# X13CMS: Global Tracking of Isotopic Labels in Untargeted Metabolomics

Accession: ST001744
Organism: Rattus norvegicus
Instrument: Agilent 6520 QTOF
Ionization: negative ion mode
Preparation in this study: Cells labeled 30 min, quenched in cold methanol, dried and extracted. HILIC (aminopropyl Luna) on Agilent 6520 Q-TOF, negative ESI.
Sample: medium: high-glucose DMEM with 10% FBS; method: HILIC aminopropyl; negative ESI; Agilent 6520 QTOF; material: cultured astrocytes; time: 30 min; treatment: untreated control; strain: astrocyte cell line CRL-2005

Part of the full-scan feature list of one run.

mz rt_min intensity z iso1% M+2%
271.083 25.90 8.0e3 - - -
381.175 25.95 2.4e3 - - -
201.027 26.01 3.5e3 - - -
331.178 26.08 7.4e3 - - -
217.003 26.08 4.0e3 - - -
167.071 26.08 3.0e3 - - -
201.033 26.09 3.9e3 - - -
263.066 26.11 2.8e3 - - -
217.006 26.14 4.6e3 - - -
193.052 26.15 9.8e3 - - -
273.090 26.15 2.9e3 - - -
299.163 26.20 4.0e3 - - -
315.124 26.20 2.5e3 - - -
196.071 26.22 5.4e3 - - -
256.086 26.22 2.8e3 - - -
360.984 26.30 2.4e3 - - -
167.067 26.31 3.1e3 - - -
227.193 26.33 3.0e3 - - -
245.073 26.42 2.8e3 - - -
270.097 26.42 2.4e3 - - -
257.103 26.48 5.4e3 - - -
303.112 26.53 3.4e3 - - -
217.011 26.55 5.4e3 - - -
257.068 26.61 6.1e3 - - -
192.068 26.61 3.6e3 - - -
161.044 26.62 2.4e3 - - -
278.984 26.64 3.3e3 - - -
387.024 26.65 2.9e3 - - -
256.084 26.67 2.4e3 - - -
343.150 26.75 3.2e3 - - -
295.092 26.78 2.6e3 - - -
315.117 26.87 2.7e3 - - -
300.109 26.92 2.4e3 - - -
257.070 27.11 6.3e3 - - -
292.078 27.12 4.3e3 - - -
257.070 27.37 5.8e3 - - -
360.989 27.41 2.3e3 - - -
267.089 27.45 2.4e3 - - -
360.985 27.48 2.5e3 - - -
315.109 27.53 3.5e3 1 27 -
229.068 27.62 2.4e3 - - -
118.049 27.64 6.8e3 - - -
269.086 27.70 3.9e3 - - -
275.105 27.73 7.8e3 - - -
301.094 27.75 6.9e3 1 28 19
87.009 27.78 7.8e3 - - -
299.071 27.78 2.8e3 - - -
263.009 27.80 3.8e3 - - -
158.995 27.87 5.5e3 - - -
179.053 27.92 7.6e3 - - -
165.039 27.94 1.2e4 - - -
196.982 27.94 5.2e3 - - -
136.034 27.98 4.1e3 - - -
192.956 28.00 4.4e3 - - -
116.966 28.02 3.3e3 - - -
56.996 28.03 3.8e3 - - -
262.954 28.03 3.1e3 - - -
198.967 28.03 2.8e3 - - -
114.980 28.05 5.6e3 - - -
100.985 28.05 3.0e3 - - -
181.008 28.06 1.1e4 - - -
246.979 28.17 3.5e3 - - -
256.990 28.19 2.4e3 - - -
116.967 28.23 2.6e3 - - -
174.990 28.28 5.2e3 - - -
256.991 28.30 2.6e3 - - -
203.022 28.33 3.9e3 - - -
285.096 28.33 3.0e3 - - -
299.004 28.37 4.9e3 - - -
143.009 28.37 4.2e3 - - -
202.026 28.42 4.8e3 - - -
236.990 28.45 4.2e3 - - -
283.028 28.47 3.8e3 - - -
198.967 28.47 2.5e3 - - -
143.011 28.56 4.1e3 - - -
158.993 28.77 4.8e3 - - -
348.136 28.83 2.5e3 - - -
315.109 29.00 2.6e3 - - -
269.086 29.03 3.1e3 - - -
301.094 29.08 6.2e3 - - -
281.246 29.09 3.2e3 - - -
325.059 29.11 2.7e3 - - -
275.105 29.12 5.1e3 - - -
299.073 29.16 2.7e3 - - -
257.062 29.16 2.4e3 - - -
278.984 29.20 2.5e3 - - -
143.014 29.22 4.5e3 - - -
296.105 29.28 7.2e3 - - -
263.004 29.30 3.8e3 - - -
290.086 29.34 2.5e3 - - -
83.025 29.45 6.1e3 - - -
143.020 29.53 4.7e3 - - -
307.112 29.53 2.4e3 - - -
286.121 29.70 8.9e3 - - -
395.135 29.72 3.0e3 - - -
143.017 29.88 4.3e3 - - -
285.099 30.00 4.4e3 - - -
143.021 30.13 4.2e3 - - -
68.996 30.22 4.6e3 - - -
263.002 30.25 3.2e3 - - -
